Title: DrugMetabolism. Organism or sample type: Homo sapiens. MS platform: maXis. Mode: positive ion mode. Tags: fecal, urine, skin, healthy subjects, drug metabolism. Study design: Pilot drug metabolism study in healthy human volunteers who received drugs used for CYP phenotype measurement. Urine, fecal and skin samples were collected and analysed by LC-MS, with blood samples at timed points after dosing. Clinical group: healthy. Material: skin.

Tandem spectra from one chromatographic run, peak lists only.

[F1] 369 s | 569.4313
mz,intensity
81.0257,36
99.0766,7
101.0908,22
115.0706,6
115.1082,67
116.1112,10
117.0882,51
173.1518,100
174.1569,6
175.1297,14
185.1331,54
214.1525,54
231.1975,19
233.1750,20
243.1752,23
248.1877,8
272.1948,14
289.2299,8
299.0527,7
315.2698,6
317.1764,9
347.2771,13
365.1304,6
369.2601,7
371.2371,12
387.2753,14
411.3648,6
417.3046,8
427.2913,8
445.3131,9
485.3376,6
543.3815,6
566.1659,7
567.3857,10
567.4679,9
569.4254,14

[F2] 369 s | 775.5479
mz,intensity
99.0755,17
101.0907,20
115.0692,16
117.0867,23
175.1288,53
180.9981,19
186.1197,100
206.1380,17
214.1355,24
215.1395,23
233.1728,36
244.1655,59
247.8282,29
256.1712,17
267.1731,20
273.1858,53
274.1890,16
301.2050,16
302.2041,36
331.2031,19
337.1038,19
380.2500,16
389.2453,30
409.2657,17
418.3009,17
438.2977,30
447.2958,23
465.3736,24
496.3301,22
505.3249,34
554.8682,22
604.4197,17
677.4308,20
679.4600,21
737.4820,25
773.5727,16

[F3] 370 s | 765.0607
mz,intensity
87.0395,15
99.0746,14
101.0902,19
108.0821,61
115.0725,41
117.0880,60
118.0898,10
137.1035,21
157.1164,30
166.1253,22
173.1165,13
175.1315,100
176.1332,22
195.1450,27
204.1515,34
206.1402,14
215.1604,18
217.1792,10
233.1724,65
235.1620,8
262.1922,23
273.2104,10
291.2202,45
309.2280,9
331.2287,13
337.1103,13
338.1004,8
349.2594,17
367.2674,7
367.2903,8
405.2870,9
483.3398,8
541.3945,7
761.5462,16
762.5433,21
763.4793,12

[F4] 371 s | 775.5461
mz,intensity
81.0267,22
99.0765,44
115.0718,15
117.0872,100
157.1007,36
157.1187,14
159.1336,15
175.1311,35
176.1308,13
185.1161,26
186.1244,86
206.1406,20
215.1433,78
233.1755,38
243.1541,18
244.1649,58
273.1897,61
302.2092,67
331.2281,19
337.1014,15
360.2431,18
389.2537,26
445.2762,18
447.2903,39
503.3140,17
505.3361,20
506.3383,21
563.3807,30
619.4029,15
621.4094,21
677.4562,15
679.4562,14
737.5060,24
771.5229,21
772.5210,15
773.5786,14

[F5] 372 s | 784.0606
mz,intensity
117.0875,40
166.1276,57
173.0096,31
175.1331,49
186.1193,36
195.1787,19
223.1445,21
244.1630,27
273.1936,33
273.7012,19
330.2127,21
365.1320,100
366.1371,19
411.3628,25
445.2877,24
543.9594,20
563.3723,23
570.5197,29
570.8335,22
588.5297,37
589.5411,19
654.7971,20
694.9835,21
737.5214,24
780.5472,22
781.5159,28
781.5638,49
784.0503,69

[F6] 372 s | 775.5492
mz,intensity
81.0255,21
99.0746,30
101.0925,17
117.0878,50
157.0992,23
157.1212,24
159.1375,15
175.1310,43
185.1150,32
186.1223,100
197.1135,12
214.1373,15
215.1451,79
233.1738,35
235.1596,14
243.1572,16
244.1655,74
273.1868,73
302.2064,34
302.7094,24
331.2155,25
331.7277,17
360.2447,24
389.2591,19
418.2965,13
447.2970,40
505.3341,45
561.3653,14
563.3795,32
621.4161,41
679.4562,30
737.5054,12
738.5074,12
771.5070,17
772.0135,26
775.5586,13

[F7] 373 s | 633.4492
mz,intensity
151.1176,7
173.0860,6
176.0644,7
207.0965,9
211.0777,5
264.1876,7
271.1773,10
273.0999,5
273.1858,5
290.1866,6
292.9518,5
317.1719,4
319.1472,5
319.1897,8
319.2984,7
321.2248,6
321.9379,5
325.1902,5
328.8120,4
347.1793,6
364.2584,4
383.7926,4
407.0522,5
417.8673,6
423.3576,5
445.2748,5
541.0512,5
559.4221,5
569.9949,6
588.3431,5
629.4597,18
630.4619,21
631.4076,7
631.4376,9
631.4756,12
633.4564,100

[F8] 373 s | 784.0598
mz,intensity
99.0750,16
101.0899,20
116.0767,21
117.0884,26
157.0988,24
175.1333,33
186.1279,30
233.1783,23
244.1666,20
302.2028,18
320.1682,20
337.1201,28
360.7472,23
365.1362,100
445.2564,18
447.2904,16
505.3257,21
506.3408,25
555.3669,16
604.5408,24
621.4243,18
679.4492,20
697.4490,17
737.5040,25
777.4290,19
781.1799,30
781.5717,25
782.2085,31
784.0668,30

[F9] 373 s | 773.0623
mz,intensity
81.0239,23
99.0767,20
101.0911,31
115.0714,49
117.0862,72
157.1034,27
159.1373,27
175.1322,78
185.1182,22
186.1234,80
206.1374,24
214.1359,24
215.1425,75
233.1754,39
244.1664,87
272.1815,23
273.1855,74
291.2182,20
302.2073,52
331.2229,24
360.2487,34
389.2526,48
445.2708,19
447.2941,75
503.3181,21
505.3418,61
561.3627,23
563.3731,52
603.4100,19
621.4208,52
677.4451,22
679.4649,43
680.4607,27
737.5006,51
769.6798,21
771.5163,100

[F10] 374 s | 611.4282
mz,intensity
177.1634,3
423.3638,100
424.3672,35
425.3718,4
608.9462,3
609.4380,3
611.4257,99

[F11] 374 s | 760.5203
mz,intensity
87.0403,32
99.0755,36
101.0905,13
108.0807,33
115.0718,23
117.0877,100
137.1043,64
146.1144,9
157.1189,20
166.1251,56
173.1207,8
175.1311,73
195.1463,21
200.1184,29
201.1245,8
203.1322,11
204.1504,60
224.1632,9
229.1402,13
233.1731,69
234.1761,14
244.1649,11
262.1982,17
287.1857,13
291.2146,35
291.7279,12
309.2262,25
349.2645,18
349.7565,10
367.2672,20
483.3501,11
541.3898,10
543.4099,10
657.4721,9
757.4150,8
758.5602,11

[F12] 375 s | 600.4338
mz,intensity
81.0250,47
97.0618,14
115.0717,18
115.1073,84
116.1102,10
117.0867,37
159.1383,13
173.1501,88
174.1550,10
175.1323,23
185.1316,60
214.1563,100
231.2012,23
233.1742,13
243.1763,43
249.2086,14
272.2144,23
272.6984,12
289.2364,12
290.2392,10
301.2322,12
311.2208,22
312.3006,12
319.1774,11
330.2341,9
337.1081,10
365.1331,26
369.2590,10
387.2763,9
429.2867,14
503.3514,20
559.0272,10
597.3000,17
597.4616,13
598.4513,9

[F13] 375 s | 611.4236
mz,intensity
115.1080,2
123.0404,1
123.0753,1
173.1519,1
185.1323,1
195.0260,1
199.1387,1
214.1542,2
222.9649,1
229.1952,1
231.1958,1
242.2198,1
295.1636,1
317.1432,1
359.2657,1
389.2506,1
407.3120,1
409.1762,1
411.3711,1
423.3642,4
424.3722,2
425.3759,2
439.3566,1
483.3604,1
557.4301,2
572.1929,1
589.2861,1
600.9966,1
603.4630,1
604.4808,1
606.6977,1
608.8317,1
608.9417,4
609.3625,1
609.4423,2
611.4234,100

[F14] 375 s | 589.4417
mz,intensity
77.0511,11
87.0386,11
99.0721,9
101.0912,11
115.0725,20
115.1081,79
117.0867,100
118.0899,15
121.0977,10
123.0791,8
173.1164,16
173.1487,61
174.1496,8
175.1312,60
188.0975,9
230.8737,9
233.1738,61
262.2426,9
289.2580,10
291.2146,19
309.2349,10
310.3167,16
333.2464,10
365.1713,10
368.2740,9
407.3792,10
411.9793,10
498.4846,9
558.0198,52
586.0451,29
586.4155,16
587.0545,8
587.2204,10
587.3879,9
587.4395,21
587.5198,8

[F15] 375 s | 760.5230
mz,intensity
77.0567,11
81.0239,10
87.0391,46
99.0753,23
101.0895,12
108.0814,63
115.0720,19
117.0888,74
118.0912,25
137.1029,36
157.1203,65
159.1366,25
166.1271,44
173.1162,18
175.1303,100
176.1328,11
195.1481,23
200.1192,15
204.1544,45
215.1451,16
224.1692,21
233.1729,90
262.1982,37
287.1854,12
287.6874,10
291.2167,41
320.2401,13
337.1040,22
349.2603,24
367.2672,16
407.3004,10
425.3152,20
445.2289,21
483.3585,14
598.5476,11
679.4653,12

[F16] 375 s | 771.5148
mz,intensity
99.0767,11
101.0895,12
108.0831,9
115.0738,13
117.0872,37
157.1008,20
157.1170,15
166.1288,7
175.1317,20
186.1214,32
214.1352,10
215.1465,29
233.1767,25
234.1803,8
244.1647,24
273.1900,12
291.2160,9
302.2124,8
302.7196,8
331.2263,9
337.0997,11
349.2665,8
360.2489,9
389.2461,11
390.2581,9
445.2820,8
447.2939,20
505.3362,19
563.3765,35
619.4105,8
621.4163,24
677.4461,9
679.4610,24
737.4995,14
769.6748,22
771.5148,100

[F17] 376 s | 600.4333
mz,intensity
81.0259,65
101.0913,11
115.1077,71
116.1118,11
117.0866,29
137.1031,9
173.1519,100
174.1516,10
175.1279,15
185.1318,62
197.1126,6
214.1542,92
231.1935,20
232.2010,6
233.1739,11
235.1704,7
243.1789,40
244.1739,7
272.1942,14
272.6974,13
289.2347,23
295.1532,6
301.2201,11
301.7181,7
311.2231,11
330.2349,9
331.2085,5
347.2767,9
349.2629,6
365.1343,13
370.2734,6
371.2404,16
428.3122,6
429.2797,5
485.3474,9
544.3875,6

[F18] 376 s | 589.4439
mz,intensity
83.0784,5
87.0387,5
97.1050,7
99.0755,9
101.0925,9
115.0714,12
115.1084,41
117.0885,100
133.0994,4
135.0960,7
137.0999,4
145.1157,5
159.1347,8
173.1169,5
173.1526,29
174.1541,11
175.1313,45
176.1340,9
203.1656,9
231.1653,6
231.1932,15
233.1740,57
234.1732,7
271.1481,5
291.2175,21
293.2071,4
312.3306,5
328.3369,6
455.9990,7
465.3415,5
529.2932,5
558.0218,17
569.3480,5
586.0385,14
586.4412,5
587.4553,7

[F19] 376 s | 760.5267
mz,intensity
81.0271,21
87.0386,55
99.0787,16
101.0951,13
108.0855,28
115.0701,25
117.0864,98
137.1028,27
146.1123,12
157.1190,34
159.1375,10
166.1294,11
175.1313,75
176.1378,22
195.1474,15
200.1207,10
204.1552,15
224.1688,11
229.1375,9
233.1747,100
251.1786,9
261.1678,11
287.1845,15
291.2193,66
291.7109,10
325.2741,13
337.1042,12
349.2594,14
399.2369,10
407.2998,17
420.2752,10
445.2359,31
483.3540,10
541.3967,9
737.5475,11
757.0000,17

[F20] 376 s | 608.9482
mz,intensity
99.1137,35
108.0828,28
109.0917,27
115.1052,69
117.0882,60
135.1033,27
171.1134,33
173.1500,100
185.1337,62
203.1760,27
205.1978,54
243.1767,86
261.1093,26
272.6948,26
278.1544,27
301.1792,33
337.1031,26
359.1927,26
359.2503,26
365.1520,27
411.3574,31
423.3648,26
425.3698,26
459.3534,31
485.3623,26
508.1298,42
594.2463,26
600.4404,31
605.4777,32
606.5278,26
608.9412,96

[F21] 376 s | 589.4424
mz,intensity
87.0339,4
99.0767,14
101.0949,6
109.0867,3
115.0738,14
115.1078,52
117.0873,100
118.0912,4
137.1024,5
145.1201,4
173.1516,47
174.1579,9
175.1313,58
176.1323,7
179.0719,3
231.1923,11
233.1759,35
234.1632,4
234.1839,4
273.1798,5
291.2152,6
311.2311,3
349.2606,4
350.2629,3
367.2697,4
407.2957,4
465.3418,5
558.0109,4
586.0519,7
586.4412,3
587.0427,6
587.5377,4
589.4492,3

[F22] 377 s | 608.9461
mz,intensity
81.0222,56
115.1072,69
165.0924,38
173.1479,82
185.1332,52
199.1318,43
214.1546,68
215.1544,43
230.0217,34
233.1197,54
243.1808,48
273.2043,42
295.1262,40
330.2360,37
337.1139,34
342.0338,32
425.3669,43
429.2946,74
471.1540,31
474.3009,32
538.3799,46
594.5126,50
600.4313,42
601.4350,47
605.4244,47
606.4807,100
607.3050,34
608.9391,83

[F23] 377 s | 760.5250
mz,intensity
87.0389,22
99.0764,25
101.0925,52
108.0822,36
115.0727,44
117.0860,100
137.1027,58
157.1174,38
159.1365,21
166.1281,16
171.1014,11
173.1185,12
175.1319,98
195.1385,14
200.1212,21
204.1569,32
215.1634,16
233.1753,78
248.1567,12
262.2018,16
287.1805,25
291.2281,36
309.2292,17
326.2298,11
331.7267,11
337.1114,36
345.2350,11
349.2609,15
365.1354,11
367.2623,17
445.2303,18
650.4410,14
756.4716,20
756.9984,18
757.5076,17
757.5879,13

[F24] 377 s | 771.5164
mz,intensity
81.0264,14
101.0908,9
108.0788,13
115.0705,9
117.0878,23
118.0899,8
157.1006,11
157.1242,6
172.1051,7
175.1339,10
186.1213,33
195.1483,7
214.9957,6
233.1736,15
234.1717,7
244.1634,20
273.1847,10
291.2159,8
302.7083,7
337.1077,18
389.2528,12
425.3031,7
430.2965,7
447.2914,25
503.3149,7
505.3307,8
563.3761,13
619.4073,9
621.4214,12
679.4625,22
691.4878,7
769.0367,8
769.5430,7
769.5922,6
769.6714,26
771.5164,100

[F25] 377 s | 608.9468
mz,intensity
81.0299,33
115.1084,68
133.0738,22
137.1334,22
173.1534,100
186.1222,42
214.1558,67
243.1792,35
272.7010,31
277.1816,26
292.2179,21
301.2151,48
365.1346,31
369.2658,25
423.3497,24
542.6279,22
583.0171,20
589.4811,20
598.6506,19
605.5119,22
606.1732,22
606.3864,46
606.4428,28

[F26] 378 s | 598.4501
mz,intensity
81.0266,74
101.0923,12
115.1083,64
116.1133,6
117.0879,45
173.1520,100
174.1488,6
175.1344,10
184.0852,6
185.1322,95
214.1525,99
231.1929,47
233.1732,18
243.1756,23
272.1952,17
289.2385,10
301.2217,13
330.2404,6
331.2155,5
371.2422,11
409.3431,12
413.3739,11
427.3069,10
429.2866,14
430.2702,7
445.3200,6
485.3539,6
487.3438,6
543.3898,10
551.4151,6
558.0280,7
595.4343,7
596.8978,6

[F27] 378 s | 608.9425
mz,intensity
81.0272,36
91.0488,36
113.1320,35
115.1076,35
117.0660,56
117.0934,44
137.1018,37
173.1506,100
197.1133,37
203.0245,38
214.1563,62
218.1964,40
231.2021,35
243.1739,38
265.1404,33
267.1586,64
357.2865,42
423.3496,64
445.2993,33
542.9028,33
558.9289,38
561.3566,40
563.3677,33
570.5127,56
574.9321,43
600.9245,52
605.4118,41
605.6297,36
606.4019,44
606.5078,59
607.2506,33
607.4066,46
608.9507,80

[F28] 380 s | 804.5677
mz,intensity
99.0770,32
115.0738,18
117.0899,34
156.0922,17
157.1030,45
175.1307,34
185.1152,24
186.1229,67
214.1360,28
215.1432,62
233.1760,47
244.1654,100
264.1772,18
273.1866,42
291.2150,15
293.2018,18
302.2086,41
331.2296,28
360.2457,23
387.2340,16
389.2527,37
389.7786,13
418.2955,21
447.2976,47
503.3188,34
505.3286,35
506.3277,20
563.3787,36
621.4224,29
679.4671,24
680.4653,21
738.5035,15
795.5452,24
796.5542,28
800.5258,15
801.5517,40

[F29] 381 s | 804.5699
mz,intensity
99.0768,43
101.0921,22
115.0709,33
117.0868,31
157.1010,31
157.1210,22
175.1311,33
177.1191,15
185.1126,28
186.1220,50
206.1365,20
214.1352,22
215.1433,42
233.1751,39
244.1660,100
272.1775,16
273.1856,59
301.1987,15
302.2066,36
331.2249,20
331.7274,17
360.2480,21
389.2527,28
418.2925,18
447.2920,30
505.3346,37
563.3765,37
564.3801,18
619.3997,20
621.4237,35
622.4193,18
679.4549,30
737.5040,17
795.5426,26
801.0377,28
801.5414,41

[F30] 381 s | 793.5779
mz,intensity
87.0381,28
99.0752,36
101.0912,33
108.0822,58
115.0712,36
117.0882,97
137.1043,60
157.1182,24
159.1346,23
166.1244,27
175.1316,100
176.1357,12
195.1477,20
195.8011,8
200.1177,8
204.1534,38
205.1517,10
224.1707,10
233.1735,90
234.1779,8
251.1830,12
262.1952,55
273.2022,10
291.2183,55
291.7157,9
309.2399,14
349.7701,8
358.2640,11
407.3008,9
425.3204,11
447.2895,8
483.3609,8
541.4000,15
581.4296,10
599.4418,8
657.4807,8

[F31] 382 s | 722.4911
mz,intensity
117.0899,5
327.0825,5
439.2122,5
495.2691,22
496.2755,8
551.3297,23
552.3305,10
607.3922,35
608.3996,14
609.4029,4
663.4541,100
664.4568,50
665.4661,9
685.4360,24
686.4362,3

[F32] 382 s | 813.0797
mz,intensity
81.0302,17
100.0750,14
101.0917,17
157.1047,18
186.1213,47
203.0197,15
215.1525,15
223.1410,14
233.1692,19
301.7031,15
355.0610,16
447.2924,26
505.3438,27
563.3723,18
622.4232,18
675.4590,15
737.4698,16
737.7349,16
739.5079,16
769.6631,17
783.5258,17
809.6022,16
810.6307,18
813.0789,100

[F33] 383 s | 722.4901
mz,intensity
175.1328,5
383.1431,5
439.2039,9
495.2630,20
496.2678,8
551.3278,31
552.3304,11
607.3909,43
608.3918,21
609.3972,4
663.4533,100
664.4587,44
665.4594,12
685.4354,17
686.4353,5

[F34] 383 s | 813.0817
mz,intensity
99.0754,33
115.0717,20
117.0869,24
149.0800,25
157.0958,25
175.1305,32
186.1241,42
215.1805,16
234.1761,18
235.1546,32
239.1426,17
244.1625,20
301.2278,17
308.2570,16
337.1067,26
338.1065,17
355.0652,16
356.0650,21
385.2270,18
389.2643,33
390.2430,19
447.3103,20
505.3352,23
563.3795,29
621.4127,22
652.5890,44
653.5977,23
679.4588,19
680.4599,22
737.4973,38
797.5165,19
800.2944,18
809.1184,17
809.5966,16
810.5974,39
813.0793,100

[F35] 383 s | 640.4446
mz,intensity
83.0786,4
99.0808,7
101.0709,4
141.0149,6
159.1142,8
177.1321,4
195.1352,4
214.1560,7
217.1081,6
233.1729,4
279.2130,4
291.1889,6
308.1608,5
323.1476,4
325.1907,13
337.1064,14
346.2536,6
378.3541,5
393.1131,5
399.0815,5
410.2738,4
422.2254,4
441.3584,4
564.3696,5
597.4511,4
603.3986,4
605.4149,4
617.4188,5
633.5562,4
636.9422,6
637.4425,5
637.5056,6
637.9763,7
638.4605,4
638.5249,7
640.4454,100

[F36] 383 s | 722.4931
mz,intensity
115.0725,3
117.0865,4
327.0760,3
383.1399,6
439.2032,11
440.2081,4
495.2687,22
496.2721,8
551.3289,33
552.3325,13
607.3930,42
608.3982,25
609.3913,4
663.4548,100
664.4564,49
665.4591,11
685.4365,15
686.4355,6

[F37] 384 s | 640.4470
mz,intensity
115.1047,5
117.0837,3
125.1312,2
173.1618,2
185.1293,2
207.0144,1
214.1526,2
229.0040,2
244.1837,3
252.9648,1
272.2026,2
295.1831,2
301.3734,2
309.2045,2
325.2052,2
326.2050,2
337.1025,3
338.1057,2
359.2608,2
366.1940,2
368.9320,3
381.3439,2
390.2582,2
411.3692,4
423.3645,2
517.9876,2
586.3645,2
600.3426,2
622.4059,2
637.2628,2
637.4349,3
637.4749,2
637.5556,4
637.9219,2
638.4581,4
640.4506,100

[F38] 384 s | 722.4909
mz,intensity
117.0867,3
383.1414,4
439.2040,6
495.2646,16
496.2703,4
551.3283,20
552.3372,7
607.3921,28
608.3953,12
663.4548,100
664.4584,47
665.4625,11
685.4337,15

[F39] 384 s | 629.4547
mz,intensity
81.0266,33
85.0959,8
99.0366,10
101.0986,10
115.1087,41
116.1107,20
117.0868,29
133.0848,9
173.1521,100
174.1572,15
175.1327,18
185.1321,52
214.1546,98
231.1962,16
233.1740,16
242.0576,8
243.1786,35
255.1552,18
272.1943,18
301.2184,11
311.2176,9
330.2344,10
368.2521,14
427.3210,7
430.2914,9
457.2082,9
485.3465,10
603.4101,10
627.4800,23

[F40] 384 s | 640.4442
mz,intensity
99.0415,1
101.0558,1
173.1501,2
185.1311,3
214.1548,2
217.1034,1
217.1968,1
227.1749,1
231.1961,1
232.2030,1
243.1782,1
272.1942,3
272.6946,2
301.7100,1
325.1977,5
325.2846,1
337.1032,5
369.3341,1
411.3839,2
437.1825,1
479.3835,1
495.4169,1
574.8915,2
583.6340,1
589.0453,1
603.8962,1
623.4414,1
629.4598,1
637.4169,1
637.4980,2
637.9654,4
638.0632,1
638.4703,3
640.4460,100
